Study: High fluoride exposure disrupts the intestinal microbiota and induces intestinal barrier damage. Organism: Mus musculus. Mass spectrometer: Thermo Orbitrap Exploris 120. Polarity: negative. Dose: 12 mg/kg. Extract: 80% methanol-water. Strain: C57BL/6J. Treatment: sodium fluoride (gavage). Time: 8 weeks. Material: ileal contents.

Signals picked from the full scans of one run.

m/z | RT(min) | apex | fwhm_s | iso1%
361.095 | 3.32 | 6.1e5 | 4 | 15
138.056 | 3.32 | 4.2e5 | 2 | -
182.045 | 3.32 | 3.5e5 | 2 | -
365.144 | 3.32 | 2.3e6 | 2 | 16
356.145 | 3.32 | 7.4e5 | 2 | 17
286.177 | 3.32 | 4.6e5 | 2 | -
554.282 | 3.33 | 1.4e6 | 4 | 31
318.145 | 3.33 | 8.0e5 | 2 | 16
590.259 | 3.33 | 4.0e5 | 3 | 39
243.171 | 3.33 | 5.9e5 | 2 | 10
303.017 | 3.33 | 3.5e5 | 3 | 11
382.113 | 3.34 | 7.0e5 | 2 | 17
447.114 | 3.34 | 6.4e5 | 2 | 28
261.088 | 3.34 | 4.5e5 | 2 | 18
220.064 | 3.34 | 5.3e5 | 2 | -
387.129 | 3.34 | 4.9e5 | 3 | 20
537.182 | 3.35 | 6.7e5 | 2 | 23
524.272 | 3.35 | 6.2e5 | 3 | 27
366.887 | 3.36 | 7.7e5 | 2 | -
399.188 | 3.36 | 6.4e5 | 3 | 22
193.054 | 3.36 | 5.3e5 | 4 | 11
269.041 | 3.36 | 1.8e6 | 2 | 12
242.022 | 3.36 | 1.7e6 | 2 | 10
368.883 | 3.36 | 6.8e5 | 2 | 14
326.208 | 3.36 | 5.4e5 | 2 | -
298.140 | 3.36 | 3.9e5 | 4 | -
137.024 | 3.37 | 3.5e5 | 3 | -
391.123 | 3.37 | 1.1e6 | 2 | 17
370.161 | 3.37 | 1.0e6 | 2 | 14
422.156 | 3.37 | 8.7e5 | 2 | 18
431.082 | 3.37 | 3.4e5 | 3 | 19
401.181 | 3.38 | 5.0e5 | 3 | 20
423.224 | 3.38 | 3.5e5 | 3 | 26
246.098 | 3.38 | 3.9e5 | 2 | -
328.151 | 3.38 | 3.9e5 | 2 | -
318.109 | 3.38 | 3.7e5 | 2 | 16
417.176 | 3.39 | 5.6e5 | 3 | 19
216.124 | 3.39 | 9.0e5 | 2 | 11
233.103 | 3.39 | 3.9e5 | 2 | -
347.043 | 3.39 | 3.8e5 | 3 | 14
242.996 | 3.40 | 1.4e6 | 4 | 10
333.028 | 3.40 | 6.8e5 | 3 | 13
187.861 | 3.40 | 6.8e5 | 12 | -
313.086 | 3.40 | 6.8e5 | 3 | 13
537.181 | 3.40 | 5.9e5 | 2 | 24
241.119 | 3.40 | 5.4e5 | 2 | 13
230.103 | 3.40 | 4.2e5 | 2 | -
188.092 | 3.40 | 1.2e6 | 2 | 9
337.150 | 3.40 | 6.6e5 | 2 | 16
189.858 | 3.40 | 4.2e5 | 12 | -
162.839 | 3.40 | 1.1e6 | 13 | -
356.182 | 3.40 | 5.9e5 | 3 | 16
435.129 | 3.41 | 1.3e6 | 2 | 26
463.087 | 3.41 | 7.1e5 | 2 | 20
253.108 | 3.41 | 5.0e5 | 2 | -
203.092 | 3.41 | 4.1e5 | 2 | -
252.087 | 3.41 | 1.3e6 | 2 | 14
230.996 | 3.41 | 7.0e5 | 4 | 10
403.197 | 3.41 | 7.0e5 | 3 | 22
324.156 | 3.41 | 4.4e5 | 3 | 19
519.244 | 3.42 | 7.1e5 | 2 | 27
519.113 | 3.42 | 7.0e5 | 2 | 27
243.171 | 3.42 | 5.5e5 | 3 | 10
300.135 | 3.42 | 3.5e5 | 2 | 26
75.009 | 3.42 | 1.4e6 | 4 | -
308.077 | 3.42 | 8.4e5 | 2 | -
555.221 | 3.42 | 8.2e5 | 2 | 31
582.239 | 3.42 | 5.7e5 | 2 | 28
224.115 | 3.42 | 4.6e5 | 3 | -
459.150 | 3.42 | 4.2e5 | 2 | 27
450.161 | 3.42 | 4.1e5 | 2 | 27
421.135 | 3.43 | 3.0e6 | 2 | 19
375.130 | 3.43 | 6.1e5 | 2 | 21
411.107 | 3.43 | 5.0e5 | 2 | 23
193.050 | 3.43 | 4.8e5 | 4 | -
377.138 | 3.43 | 1.1e6 | 2 | 17
349.113 | 3.43 | 6.9e5 | 3 | 13
246.098 | 3.43 | 4.2e5 | 2 | -
415.160 | 3.44 | 1.5e6 | 2 | 24
220.061 | 3.44 | 6.9e5 | 2 | 16
261.088 | 3.44 | 6.0e5 | 6 | 18
433.113 | 3.44 | 4.8e5 | 3 | 23
308.098 | 3.44 | 3.8e5 | 2 | -
75.009 | 3.44 | 1.4e6 | 1 | -
261.124 | 3.44 | 3.7e5 | 5 | 14
339.111 | 3.44 | 3.5e5 | 4 | -
359.170 | 3.45 | 7.1e5 | 2 | 27
318.109 | 3.45 | 4.1e5 | 2 | 20
371.097 | 3.45 | 3.9e5 | 2 | -
235.064 | 3.45 | 3.5e5 | 10 | -
389.181 | 3.46 | 2.6e6 | 2 | 18
401.156 | 3.46 | 1.2e6 | 2 | 21
323.124 | 3.46 | 7.1e5 | 2 | 15
587.233 | 3.46 | 7.4e5 | 2 | 33
540.267 | 3.46 | 3.8e5 | 2 | -
449.108 | 3.47 | 1.6e6 | 2 | 26
160.842 | 3.47 | 1.1e6 | 12 | -
580.224 | 3.47 | 5.7e5 | 2 | 25
517.228 | 3.47 | 5.7e5 | 2 | 33
465.143 | 3.47 | 4.0e5 | 3 | 31
399.165 | 3.47 | 2.0e6 | 3 | 21
553.205 | 3.47 | 9.5e5 | 2 | 23
197.808 | 3.47 | 8.4e5 | 11 | -
195.810 | 3.47 | 5.9e5 | 11 | -
199.805 | 3.47 | 3.8e5 | 11 | -
431.191 | 3.47 | 2.1e6 | 2 | 20
425.101 | 3.47 | 1.9e6 | 3 | 20
431.098 | 3.47 | 1.3e6 | 2 | 26
401.960 | 3.47 | 5.5e5 | 2 | 17
421.162 | 3.47 | 3.8e5 | 2 | -
559.225 | 3.47 | 3.7e5 | 2 | 26
215.002 | 3.48 | 1.8e6 | 11 | -
382.113 | 3.48 | 1.7e6 | 2 | 19
287.124 | 3.48 | 1.0e6 | 2 | 16
304.114 | 3.48 | 9.2e5 | 2 | 17
433.207 | 3.48 | 8.7e5 | 2 | -
593.150 | 3.48 | 8.0e5 | 3 | 32
277.095 | 3.48 | 7.2e5 | 2 | -
469.192 | 3.48 | 6.5e5 | 4 | 21
483.245 | 3.48 | 4.2e5 | 2 | 25
371.134 | 3.48 | 3.8e5 | 3 | -
243.171 | 3.48 | 6.8e5 | 2 | 14
328.126 | 3.48 | 4.2e5 | 2 | -
164.836 | 3.48 | 4.0e5 | 12 | -
504.114 | 3.49 | 5.2e5 | 2 | 27
319.139 | 3.49 | 1.6e6 | 2 | 14
565.213 | 3.49 | 6.1e5 | 2 | 28
585.239 | 3.49 | 4.6e5 | 2 | 22
212.002 | 3.50 | 2.9e6 | 5 | -
557.293 | 3.50 | 1.2e6 | 2 | 30
361.139 | 3.50 | 4.5e5 | 3 | -
259.075 | 3.50 | 3.4e5 | 2 | -
300.135 | 3.50 | 4.4e5 | 3 | -
592.160 | 3.50 | 3.9e5 | 3 | -
491.265 | 3.51 | 2.0e6 | 2 | 28
387.165 | 3.51 | 2.0e6 | 2 | 20
537.271 | 3.51 | 1.7e6 | 2 | 33
403.197 | 3.51 | 1.1e6 | 3 | -
527.242 | 3.51 | 5.4e5 | 2 | 20
401.181 | 3.51 | 2.5e6 | 2 | 23
227.128 | 3.51 | 2.3e6 | 2 | 13
165.019 | 3.51 | 2.1e6 | 15 | 9
75.009 | 3.51 | 1.5e6 | 8 | -
262.013 | 3.51 | 5.1e5 | 4 | 29
403.160 | 3.51 | 4.9e5 | 2 | -
532.174 | 3.51 | 4.5e5 | 2 | 24
365.181 | 3.52 | 1.2e6 | 2 | 22
397.186 | 3.52 | 1.1e6 | 2 | 24
397.114 | 3.52 | 4.4e5 | 2 | -
278.106 | 3.52 | 4.4e5 | 3 | -
309.100 | 3.52 | 1.6e6 | 5 | 13
404.190 | 3.52 | 1.1e6 | 2 | 24
245.012 | 3.52 | 8.5e5 | 4 | -
708.127 | 3.52 | 4.5e5 | 2 | -
402.005 | 3.52 | 4.1e5 | 2 | -
517.100 | 3.52 | 3.4e5 | 3 | 32
478.098 | 3.53 | 2.3e6 | 3 | 25
991.243 | 3.53 | 1.6e6 | 2 | 49
447.154 | 3.53 | 1.2e6 | 2 | 21
224.115 | 3.53 | 9.2e5 | 4 | 8
581.129 | 3.53 | 6.2e5 | 2 | 36
541.264 | 3.53 | 4.7e5 | 2 | 23
845.191 | 3.53 | 1.5e6 | 2 | 50
253.050 | 3.53 | 1.3e6 | 2 | 16
483.096 | 3.53 | 9.4e5 | 3 | 26
877.217 | 3.53 | 8.7e5 | 2 | 59
925.206 | 3.53 | 8.5e5 | 2 | 54
415.102 | 3.53 | 6.0e5 | 2 | 27
337.150 | 3.53 | 5.9e5 | 2 | -
492.077 | 3.53 | 5.3e5 | 3 | 25
473.166 | 3.53 | 4.2e5 | 3 | 28
561.254 | 3.53 | 4.2e5 | 3 | -
867.189 | 3.53 | 3.7e5 | 2 | 43
609.145 | 3.54 | 1.5e6 | 2 | 28
281.139 | 3.54 | 8.7e5 | 2 | 18
859.171 | 3.54 | 3.5e5 | 2 | 38
605.244 | 3.54 | 2.1e6 | 2 | 27
279.090 | 3.54 | 1.4e6 | 3 | 12
250.071 | 3.54 | 1.1e6 | 2 | 14
657.229 | 3.54 | 8.8e5 | 2 | 28
465.058 | 3.54 | 6.6e5 | 2 | 24
203.092 | 3.54 | 5.0e5 | 2 | -
671.208 | 3.54 | 4.9e5 | 1 | 33
441.177 | 3.54 | 4.0e5 | 2 | 33
513.106 | 3.55 | 1.1e6 | 3 | 25
277.095 | 3.55 | 7.9e5 | 2 | -
289.038 | 3.55 | 4.2e5 | 3 | -
371.134 | 3.55 | 2.2e6 | 2 | 21
399.165 | 3.55 | 1.3e6 | 3 | 19
304.114 | 3.55 | 8.3e5 | 2 | -
277.155 | 3.55 | 4.2e5 | 2 | -
875.202 | 3.55 | 3.8e5 | 1 | -
158.082 | 3.55 | 3.5e5 | 3 | -
483.245 | 3.55 | 3.4e5 | 2 | -
172.098 | 3.56 | 1.6e6 | 3 | 11
481.090 | 3.56 | 6.5e5 | 2 | 34
301.140 | 3.56 | 4.0e5 | 2 | -
216.087 | 3.56 | 3.6e5 | 2 | -
458.213 | 3.56 | 3.6e5 | 2 | -
664.293 | 3.56 | 1.8e6 | 2 | 63
